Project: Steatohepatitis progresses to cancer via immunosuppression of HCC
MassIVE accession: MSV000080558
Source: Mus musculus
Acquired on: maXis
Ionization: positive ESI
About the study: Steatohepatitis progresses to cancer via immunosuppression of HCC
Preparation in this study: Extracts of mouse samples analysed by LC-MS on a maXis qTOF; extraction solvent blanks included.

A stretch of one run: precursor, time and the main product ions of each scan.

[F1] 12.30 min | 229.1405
(229.1425 100)
(204.9930 15)
(186.9761 7)
(186.9493 13)
(184.8862 9)
(163.9617 20)
(145.9496 5)
(136.9465 5)
(97.0977 9)

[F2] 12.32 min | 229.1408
(229.1427 100)
(227.1297 7)
(201.1175 8)
(169.1785 7)
(165.9697 9)
(145.9569 5)
(116.9702 4)
(115.9605 5)
(82.0603 8)

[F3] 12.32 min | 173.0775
(173.0772 100)
(169.9541 7)
(145.0737 7)
(133.9275 5)
(131.0835 10)
(130.9964 5)
(130.0592 10)
(109.0982 8)

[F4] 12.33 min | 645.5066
(645.5072 100)
(643.4908 5)
(642.5957 1)
(642.5569 2)
(642.4467 5)
(630.6210 1)
(629.1039 1)
(609.1953 1)
(511.2327 1)
(509.4608 1)
(491.7089 1)
(473.9747 1)
(467.5224 1)
(366.2702 1)
(366.1919 1)
(365.2691 7)
(318.2167 1)
(297.2513 1)
(218.7553 1)
(164.0165 1)
(131.1393 1)
(109.1037 1)

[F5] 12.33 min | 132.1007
(132.1008 33)
(123.9610 12)
(122.9676 3)
(121.9637 100)
(112.0133 3)
(109.0160 8)
(86.0935 30)
(83.0463 3)

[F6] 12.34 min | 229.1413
(229.1414 100)
(213.1192 10)
(205.9381 8)
(190.8955 4)
(186.9808 27)
(184.9831 6)
(184.8878 5)
(129.9689 5)
(121.9717 5)
(119.9701 4)
(104.9024 4)

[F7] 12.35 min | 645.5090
(645.5074 100)
(643.4880 6)
(643.4443 4)
(643.3708 2)
(642.5592 3)
(642.4632 6)
(628.3698 1)
(625.5505 1)
(625.4351 1)
(588.3212 1)
(515.5595 1)
(509.4586 2)
(479.3883 1)
(473.2864 1)
(365.2647 6)
(365.1986 1)
(349.2682 1)
(321.2419 1)
(280.2332 2)
(249.0670 1)
(164.0129 1)
(161.0952 1)

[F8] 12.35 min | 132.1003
(132.1022 29)
(123.9656 6)
(121.9650 100)
(121.0197 3)
(117.9610 3)
(115.9672 4)
(111.0185 5)
(87.0994 4)
(86.0944 20)

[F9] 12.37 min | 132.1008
(132.1011 72)
(126.9693 4)
(123.9622 26)
(121.9643 100)
(121.9296 4)
(111.0228 5)
(87.9985 9)
(87.0971 5)
(86.0941 29)

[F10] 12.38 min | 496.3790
(496.3797 15)
(494.7762 5)
(494.3968 4)
(494.3634 6)
(478.4460 4)
(367.1721 4)
(346.8053 4)
(234.1423 4)
(217.1404 11)
(216.1724 3)
(216.1366 100)
(203.1089 4)
(202.1153 5)
(201.1131 32)
(189.1134 5)
(188.1047 4)
(186.0893 9)
(184.2129 3)
(173.0838 13)
(172.0722 3)
(147.0639 3)
(145.0850 7)

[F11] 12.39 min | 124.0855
(124.0856 100)
(113.0185 1)
(105.9495 1)
(84.0594 2)

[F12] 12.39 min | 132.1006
(132.0996 30)
(123.9632 17)
(121.9639 100)
(111.0167 5)
(110.0132 4)
(98.0053 4)
(88.0002 3)
(86.0932 49)

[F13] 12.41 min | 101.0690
(101.0694 100)
(98.0042 12)
(89.0045 5)

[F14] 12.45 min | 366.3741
(366.3751 100)
(364.2243 12)
(351.3584 17)
(349.3538 12)
(347.2624 8)
(332.3448 9)
(331.3307 8)
(319.2864 9)
(263.1716 8)
(203.0264 18)
(184.1168 9)
(169.1494 7)
(160.9916 9)
(142.0034 9)
(141.9891 10)
(140.8807 14)
(111.0799 10)
(97.0998 10)
(94.0707 10)
(86.0936 9)
(83.0809 10)
(81.0681 8)

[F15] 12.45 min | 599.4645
(599.4641 100)
(597.5295 13)
(597.4566 5)
(597.4077 6)
(597.3002 4)
(596.5898 5)
(596.5355 3)
(582.3763 4)
(579.5580 3)
(555.6210 3)
(552.4326 3)
(486.8821 3)
(389.3184 3)
(321.2334 4)
(319.2253 8)
(316.1889 3)
(313.3269 3)
(310.1564 3)
(307.2614 4)
(297.2900 3)
(284.1596 3)
(171.1150 3)

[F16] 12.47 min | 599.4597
(599.4589 100)
(597.4351 8)
(596.5212 13)
(596.4474 7)
(537.5452 6)
(529.3840 6)
(523.2392 7)
(437.2876 7)
(413.2383 6)
(374.2301 8)
(320.2253 10)
(303.2408 7)
(293.1808 7)
(279.2335 6)
(210.9250 7)
(203.0618 6)
(186.8252 5)
(178.0824 6)
(155.1046 6)
(151.1245 5)
(143.0395 5)
(121.0642 7)

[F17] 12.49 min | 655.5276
(655.5265 100)
(653.4986 8)
(653.4351 5)
(653.3741 6)
(652.5034 7)
(638.5022 4)
(627.1482 3)
(621.4330 5)
(582.4590 4)
(547.4546 4)
(369.2091 3)
(366.2838 4)
(358.2801 4)
(357.2863 5)
(355.2702 3)
(351.2388 3)
(350.1639 3)
(289.1833 3)
(196.1077 3)
(187.1097 3)
(123.1046 4)
(76.0710 3)

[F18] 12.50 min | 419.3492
(419.3532 88)
(417.3335 6)
(411.7562 4)
(303.1193 3)
(288.2478 4)
(250.1498 4)
(217.0857 3)
(153.0541 100)
(151.1453 3)
(125.0578 3)
(105.0416 3)

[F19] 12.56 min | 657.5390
(657.5419 73)
(655.5323 100)
(655.4587 5)
(655.4108 5)
(654.5453 7)
(654.4966 4)
(605.9316 3)
(357.2730 6)
(356.2147 3)
(348.2538 4)
(299.1584 3)
(286.2392 4)
(259.1984 6)
(241.1347 5)
(235.1406 4)
(231.0567 4)
(207.1173 4)
(147.0552 3)
(144.9759 3)
(135.1162 5)
(123.0382 3)
(86.0968 4)

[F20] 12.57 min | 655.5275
(655.5270 100)
(653.4821 8)
(653.4439 9)
(653.2009 4)
(652.4889 8)
(652.4477 5)
(651.9408 3)
(617.5402 4)
(574.5342 3)
(533.3344 3)
(503.3419 3)
(381.2010 4)
(363.2577 3)
(358.2801 5)
(357.2755 5)
(355.2591 3)
(270.8961 3)
(249.2167 4)
(245.1528 5)
(147.1141 4)
(100.0824 3)
(81.0278 3)

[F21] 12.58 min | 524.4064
(524.4108 100)
(522.1292 5)
(521.4137 13)
(508.3858 14)
(506.3051 5)
(408.2960 5)
(400.2862 19)
(357.2211 7)
(341.3051 8)
(316.0004 5)
(301.2402 5)
(300.2266 9)
(282.2818 5)
(252.2645 7)
(241.0857 5)
(239.1987 6)
(236.9386 6)
(228.1395 7)
(212.1511 5)
(198.0877 5)
(172.1145 6)
(88.0353 5)

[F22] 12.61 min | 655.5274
(655.5279 100)
(653.5116 5)
(653.4360 8)
(652.6159 5)
(651.6550 4)
(639.4801 4)
(635.5227 10)
(618.4889 6)
(617.5541 4)
(532.3563 4)
(459.3762 4)
(355.2714 5)
(355.2263 5)
(342.2230 4)
(307.1197 4)
(280.2361 4)
(269.0229 5)
(234.1422 4)
(174.8907 4)
(128.9780 4)
(101.0957 4)
(99.0796 5)

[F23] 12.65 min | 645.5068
(645.5123 100)
(643.4954 29)
(643.4487 8)
(642.6124 6)
(642.5518 11)
(642.4765 15)
(625.4802 4)
(624.6137 5)
(467.3120 4)
(447.9025 4)
(367.2507 4)
(362.2573 5)
(348.2925 4)
(347.2623 5)
(337.2350 7)
(319.2194 5)
(278.9079 5)
(267.1274 5)
(241.0215 4)
(232.1701 4)
(174.0667 5)
(171.1113 4)

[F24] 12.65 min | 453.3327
(453.3322 100)
(451.3173 17)
(451.2514 7)
(435.2153 10)
(426.8244 14)
(417.3123 8)
(411.3532 10)
(397.2861 9)
(397.2305 8)
(388.7715 8)
(386.2412 14)
(356.9442 11)
(263.9968 11)
(237.1106 10)
(214.9820 9)
(190.0122 10)
(188.0453 9)
(187.0347 37)
(179.1129 7)
(155.0127 7)
(85.0812 11)
(84.0861 9)

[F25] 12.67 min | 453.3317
(453.3376 100)
(451.3219 9)
(445.6569 11)
(397.7495 9)
(394.1487 6)
(313.1168 6)
(311.2841 8)
(309.1750 5)
(240.2379 6)
(220.0141 6)
(199.0585 8)
(195.0765 5)
(187.0356 12)
(183.0354 15)
(175.1355 6)
(155.0089 6)
(149.0963 7)
(139.1415 5)
(126.9954 6)
(116.0520 5)
(101.0688 8)
(80.9452 8)

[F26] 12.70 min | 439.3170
(439.3172 100)
(437.2902 17)
(437.2191 12)
(435.2377 11)
(428.3953 14)
(392.8966 9)
(377.0631 13)
(363.1763 11)
(347.2468 12)
(305.2857 9)
(293.1253 11)
(285.2968 12)
(272.1238 14)
(255.2117 14)
(249.0949 11)
(211.0315 9)
(204.1019 10)
(179.9837 11)
(175.1447 12)
(173.0186 29)
(169.0433 9)
(131.0823 11)

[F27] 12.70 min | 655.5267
(655.5287 100)
(653.7681 6)
(653.5134 17)
(653.4515 5)
(653.2816 6)
(652.5723 7)
(652.4279 5)
(641.4566 4)
(599.4685 5)
(473.0916 4)
(426.2715 5)
(346.2411 6)
(286.1027 4)
(265.2751 5)
(245.1724 4)
(233.2276 4)
(233.1675 4)
(186.0615 4)
(176.1504 5)
(120.0862 4)
(109.0993 4)
(105.0415 4)

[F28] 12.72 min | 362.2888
(360.2538 6)
(330.7501 7)
(329.7221 7)
(328.3026 5)
(325.2053 7)
(299.9966 5)
(265.2516 5)
(239.2324 6)
(228.0592 5)
(209.0880 5)
(203.0214 6)
(200.0225 6)
(184.8913 13)
(175.0497 6)
(165.0884 5)
(144.0027 5)
(133.9712 5)
(108.0762 8)
(107.9002 6)
(107.0656 15)
(106.0630 100)
(100.9623 7)

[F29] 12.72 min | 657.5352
(657.5436 100)
(655.5308 74)
(654.9538 5)
(654.5104 10)
(649.6527 3)
(641.4554 4)
(640.4518 5)
(637.1738 4)
(483.3072 4)
(461.3903 3)
(419.4089 7)
(377.3045 3)
(356.2807 3)
(346.2508 9)
(273.2243 4)
(254.2908 4)
(249.2172 3)
(245.0496 3)
(216.0714 5)
(168.9896 3)
(124.0820 3)
(119.0423 3)

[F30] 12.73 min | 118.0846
(118.0837 100)
(101.1159 9)
(98.9449 6)
(93.9533 9)

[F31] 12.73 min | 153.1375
(153.1360 100)
(134.0703 5)
(133.9723 3)
(123.0760 5)
(113.0417 4)
(111.9121 5)

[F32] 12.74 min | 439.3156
(437.2396 100)
(437.1601 35)
(392.3130 41)
(367.1978 47)
(357.2321 63)
(335.1872 39)
(322.2466 51)
(315.2078 37)
(314.9525 43)
(255.0834 63)
(253.1274 33)
(246.9495 33)
(236.0527 47)
(220.1059 47)
(174.0140 49)
(173.0195 80)
(172.9750 39)
(172.0031 41)
(158.0121 59)
(123.1133 75)
(90.9723 35)
(87.0319 51)

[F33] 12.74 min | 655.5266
(655.5254 100)
(653.6151 3)
(653.5157 6)
(653.4564 4)
(652.4984 3)
(652.2143 3)
(649.9506 5)
(632.4615 3)
(631.4634 4)
(627.1820 3)
(622.5028 4)
(613.4103 5)
(356.2628 4)
(355.2687 3)
(276.1431 3)
(272.6985 4)
(270.2807 3)
(246.8328 4)
(245.1845 3)
(152.1380 4)
(109.1007 3)
(102.1256 3)

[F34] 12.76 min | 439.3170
(439.3161 100)
(437.3433 12)
(436.2986 10)
(433.6598 10)
(422.3118 14)
(411.9957 14)
(390.7056 11)
(386.2552 11)
(379.1847 12)
(378.8476 10)
(370.1570 12)
(336.0903 19)
(265.1331 10)
(259.0794 11)
(243.1756 11)
(213.0921 10)
(191.9409 12)
(173.0226 44)
(141.1289 19)
(129.0674 9)
(120.9698 9)
(80.9443 10)

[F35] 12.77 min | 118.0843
(118.0830 100)
(117.9777 5)
(117.9557 22)

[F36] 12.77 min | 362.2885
(360.2116 8)
(359.8960 11)
(341.0615 10)
(338.7353 13)
(338.2456 15)
(303.1546 7)
(277.1744 9)
(270.0679 8)
(256.2618 9)
(226.0254 9)
(225.0615 8)
(135.1176 13)
(107.0702 17)
(106.0636 100)

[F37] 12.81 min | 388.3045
(386.2913 15)
(385.2839 4)
(357.1928 7)
(350.9202 6)
(349.1813 8)
(348.8386 5)
(340.1047 8)
(330.1380 7)
(325.7400 11)
(270.2157 9)
(243.0343 4)
(239.2397 8)
(232.9946 6)
(221.0267 7)
(205.1202 7)
(182.0264 6)
(143.0137 6)
(140.1228 4)
(140.1052 5)
(133.0983 11)
(107.0565 6)
(106.0632 100)

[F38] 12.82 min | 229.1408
(229.1420 100)
(211.1232 10)
(188.9749 3)
(187.9797 5)
(186.9819 13)
(181.9730 3)
(174.9246 3)
(164.9665 3)
(163.9642 9)
(145.9501 9)
(142.9937 3)
(119.9732 6)

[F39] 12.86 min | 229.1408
(229.1407 100)
(214.1302 9)
(211.1214 16)
(202.9665 9)
(188.1149 8)
(181.9753 11)
(163.9632 20)
(162.9985 17)
(159.9629 10)
(149.0753 10)
(145.9484 13)
(121.9729 11)
(121.0932 12)
(119.9688 15)
(95.0533 9)
(81.0681 12)

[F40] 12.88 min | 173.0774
(173.0800 100)
(158.0610 8)
(151.9412 8)
(148.9693 9)
(148.9500 13)
(133.9262 4)
(130.0609 14)
(110.9130 4)

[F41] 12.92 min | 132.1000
(132.0995 37)
(123.9631 20)
(121.9642 100)
(121.9280 4)
(103.9548 3)
(86.0957 24)
(81.0357 4)

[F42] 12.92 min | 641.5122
(641.5125 99)
(639.5413 27)
(638.5180 26)
(625.5008 18)
(624.5143 16)
(623.4933 57)
(536.4738 39)
(521.5335 17)
(400.2871 16)
(399.2700 24)
(381.2809 24)
(330.2621 16)
(312.2547 63)
(294.2432 100)
(267.2492 18)
(266.2472 38)
(238.2256 26)
(237.2207 81)
(237.1705 17)
(145.0585 54)
(137.1362 15)
(106.0465 15)

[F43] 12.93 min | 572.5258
(572.5258 100)
(570.5056 5)
(570.3965 6)
(569.4254 5)
(555.5102 7)
(554.5185 21)
(551.5673 6)
(536.4962 7)
(527.9974 5)
(518.4615 5)
(402.6861 5)
(357.2438 7)
(334.2548 5)
(300.2925 11)
(282.2743 15)
(272.2671 9)
(270.2780 6)
(267.2851 6)
(266.2497 5)
(264.2644 16)
(123.1268 5)
(106.0643 5)

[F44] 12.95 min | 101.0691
(101.0703 100)
(98.0039 8)

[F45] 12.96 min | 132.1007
(132.0992 32)
(123.9631 28)
(122.9613 5)
(121.9646 100)
(111.0191 8)
(100.0135 4)
(87.0984 3)
(86.0943 16)
(84.0416 3)

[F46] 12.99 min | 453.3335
(453.3331 100)
(436.7998 2)
(434.8455 2)
(334.9595 2)
(205.0458 3)
(188.0364 5)
(187.0364 69)
(183.0406 5)

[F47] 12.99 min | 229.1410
(229.1396 100)
(221.7697 16)
(204.9934 9)
(193.1567 9)
(183.9794 11)
(181.9753 13)
(167.0645 10)
(163.9619 7)
(160.9939 15)
(159.9249 11)
(148.0879 14)
(145.9615 11)
(142.9910 12)
(120.9752 11)

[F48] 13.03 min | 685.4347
(685.4337 100)
(683.5630 18)
(683.4698 9)
(683.4128 5)
(682.5475 8)
(682.5085 8)
(682.4283 7)
(682.1212 5)
(656.4517 6)
(649.4661 5)
(648.4457 5)
(647.4625 6)
(615.5017 11)
(601.9543 5)
(547.4205 5)
(395.2233 5)
(342.7793 5)
(303.1895 5)
(219.0000 5)
(165.1299 5)
(118.8927 8)
(96.0403 5)

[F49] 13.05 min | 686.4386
(686.4451 100)
(684.5680 25)
(684.5322 18)
(683.5554 24)
(683.4222 9)
(683.2180 11)
(668.5972 11)
(668.5048 13)
(655.4625 14)
(647.4628 11)
(616.5063 10)
(372.2628 10)
(359.1600 10)
(342.2242 12)
(312.2599 10)
(228.1821 10)
(213.1296 11)
(209.1303 10)
(179.0535 9)
(149.1354 9)
(137.1015 10)
(109.8749 11)

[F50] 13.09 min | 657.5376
(657.5373 100)
(655.5228 92)
(655.4305 9)
(655.1882 6)
(654.5169 4)
(654.4548 5)
(654.4088 4)
(641.5354 3)
(593.4741 4)
(349.0998 4)
(308.2700 4)
(307.2567 4)
(275.1624 6)
(264.2706 6)
(247.0732 4)
(213.1740 3)
(195.8057 5)
(186.9937 4)
(176.1160 3)
(162.0915 4)
(136.0207 3)
(86.0925 4)

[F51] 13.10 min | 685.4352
(685.4412 100)
(683.5569 26)
(683.4720 9)
(683.0193 6)
(682.5530 15)
(682.4966 11)
(682.4459 6)
(681.5345 7)
(653.6017 5)
(651.4918 6)
(651.4482 5)
(623.4052 6)
(616.5117 7)
(615.4878 18)
(499.2547 6)
(341.2296 6)
(306.2885 5)
(294.1740 5)
(203.1293 5)
(197.0148 6)
(155.0162 5)
(138.0531 6)

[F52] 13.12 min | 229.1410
(229.1405 100)
(201.1253 3)
(190.1194 3)
(186.9802 3)
(181.9754 5)
(180.9971 4)
(177.9687 3)
(165.9640 3)
(163.9662 6)
(149.0676 13)
(145.9530 3)
(143.9903 3)
(142.9915 4)
(131.0800 3)
(122.9695 3)
(119.9736 4)
(118.9684 9)

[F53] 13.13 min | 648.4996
(648.4985 100)
(646.5713 10)
(645.5407 11)
(645.5003 17)
(632.4832 10)
(631.4901 43)
(630.4879 83)
(616.4686 36)
(615.4708 42)
(578.5031 8)
(404.2270 8)
(364.1957 27)
(351.1839 14)
(350.1722 28)
(349.1696 59)
(337.1630 11)
(336.1629 29)
(335.1532 9)
(334.1458 9)
(217.1459 14)
(215.1289 9)
(202.1242 25)

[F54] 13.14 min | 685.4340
(685.4387 100)
(683.6675 7)
(683.5415 49)
(683.4741 8)
(682.5392 12)
(682.4358 8)
(664.9807 5)
(651.4927 5)
(647.2841 4)
(615.4941 15)
(491.9877 4)
(467.2985 4)
(429.3167 4)
(407.3003 5)
(336.2203 5)
(331.2629 4)
(274.1761 5)
(270.8589 4)
(223.1142 4)
(179.0689 5)
(129.0722 8)
(101.0751 6)

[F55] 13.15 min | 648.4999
(648.4995 100)
(632.4943 7)
(631.4913 40)
(630.4891 93)
(616.4652 18)
(615.4641 51)
(570.4324 5)
(404.2264 13)
(376.1947 5)
(365.1949 7)
(364.1940 15)
(362.1749 14)
(352.1845 7)
(351.1806 13)
(350.1753 9)
(349.1676 33)
(348.1586 9)
(336.1586 17)
(334.1461 4)
(320.1295 4)
(202.1228 17)
(188.1072 5)

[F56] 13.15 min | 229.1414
(229.1391 100)
(206.9948 10)
(206.0121 6)
(200.9651 7)
(199.1188 5)
(189.1084 6)
(181.9732 8)
(164.9673 5)
(163.9628 20)
(147.0897 11)
(145.9551 6)
(138.9528 8)
(117.9578 10)

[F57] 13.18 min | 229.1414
(229.1402 100)
(212.1254 8)
(211.1252 8)
(199.0904 5)
(189.0970 8)
(186.9783 8)
(173.1017 5)
(163.9619 12)
(162.9799 5)
(147.0903 7)
(145.9550 11)
(142.9962 8)
(104.9523 3)
(97.0991 6)
(80.9471 5)

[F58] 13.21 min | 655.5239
(655.5280 100)
(653.5079 11)
(652.5167 8)
(652.1943 8)
(651.9460 7)
(638.5116 7)
(637.5200 23)
(413.3012 12)
(396.2894 7)
(395.2852 10)
(331.2626 8)
(330.2646 8)
(326.2632 8)
(309.2609 7)
(308.2576 45)
(298.2694 7)
(280.2640 20)
(251.2359 8)
(233.2208 7)
(163.0719 7)
(145.0608 22)
(95.0847 7)

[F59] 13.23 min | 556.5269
(556.5278 100)
(554.5496 5)
(554.5117 14)
(539.5289 8)
(538.5197 33)
(537.5093 9)
(536.5010 11)
(520.5056 13)
(515.3181 6)
(473.3510 10)
(468.4351 6)
(434.5077 6)
(302.3071 5)
(285.2997 13)
(284.2985 26)
(272.2547 7)
(267.2964 7)
(266.2838 9)
(223.0603 6)
(177.0941 5)
(142.9418 6)
(81.0691 5)

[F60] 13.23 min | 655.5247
(655.5327 100)
(653.5018 13)
(653.4437 11)
(652.5872 9)
(652.4817 9)
(652.2052 6)
(651.9477 9)
(637.5134 31)
(636.4261 9)
(550.4778 14)
(404.3152 6)
(396.2957 10)
(355.2499 8)
(326.2644 9)
(308.2596 36)
(298.2664 8)
(280.2658 30)
(251.2397 20)
(244.1650 7)
(235.1849 6)
(233.2246 6)
(145.0572 18)
